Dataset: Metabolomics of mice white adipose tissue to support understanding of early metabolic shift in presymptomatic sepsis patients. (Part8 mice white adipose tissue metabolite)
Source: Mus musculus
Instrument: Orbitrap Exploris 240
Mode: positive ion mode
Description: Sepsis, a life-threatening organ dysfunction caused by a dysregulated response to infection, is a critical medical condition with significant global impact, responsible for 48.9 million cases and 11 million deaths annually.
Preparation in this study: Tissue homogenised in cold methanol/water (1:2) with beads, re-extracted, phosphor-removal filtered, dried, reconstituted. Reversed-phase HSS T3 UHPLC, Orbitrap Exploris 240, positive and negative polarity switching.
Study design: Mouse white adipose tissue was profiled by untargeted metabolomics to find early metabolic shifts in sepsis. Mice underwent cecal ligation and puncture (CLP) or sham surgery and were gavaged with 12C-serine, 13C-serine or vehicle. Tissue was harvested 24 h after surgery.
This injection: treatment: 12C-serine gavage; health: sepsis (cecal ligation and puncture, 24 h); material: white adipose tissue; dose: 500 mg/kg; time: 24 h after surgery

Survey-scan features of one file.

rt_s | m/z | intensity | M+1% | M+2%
515 | 559.343 | 1.2e5 | - | -
516 | 537.330 | 1.2e5 | - | -
516 | 703.508 | 1.2e5 | - | -
516 | 115.075 | 1.1e5 | - | -
516 | 293.210 | 7.8e4 | - | -
516 | 213.160 | 6.8e4 | - | -
516 | 241.216 | 1.7e5 | - | -
516 | 72.044 | 7.9e4 | - | -
516 | 354.270 | 7.5e4 | - | -
516 | 249.206 | 7.5e4 | - | -
516 | 207.138 | 7.5e4 | - | -
516 | 475.785 | 7.3e4 | - | -
516 | 376.342 | 6.7e4 | - | -
516 | 258.215 | 6.5e4 | - | -
516 | 219.138 | 6.0e4 | - | -
516 | 284.267 | 5.8e4 | - | -
516 | 73.067 | 5.7e4 | - | -
517 | 275.258 | 8.3e4 | - | -
517 | 468.389 | 5.7e4 | - | -
518 | 683.294 | 2.1e5 | - | -
518 | 99.044 | 9.1e4 | - | -
518 | 144.983 | 7.0e4 | - | -
518 | 313.310 | 6.2e4 | - | -
518 | 279.195 | 1.4e5 | - | -
518 | 70.065 | 8.4e4 | - | -
518 | 337.272 | 6.8e4 | - | -
518 | 114.066 | 6.1e4 | - | -
519 | 247.167 | 1.8e5 | - | -
519 | 533.395 | 7.2e4 | - | -
519 | 190.988 | 6.2e4 | - | -
520 | 337.246 | 1.6e5 | - | -
520 | 255.123 | 1.4e5 | - | -
520 | 426.319 | 1.2e5 | - | -
520 | 532.710 | 7.3e4 | - | -
520 | 129.055 | 6.2e5 | - | -
520 | 87.044 | 5.6e5 | - | -
520 | 101.060 | 3.3e5 | - | -
520 | 316.321 | 2.4e5 | - | -
520 | 327.253 | 1.1e5 | - | -
520 | 133.050 | 1.0e5 | - | -
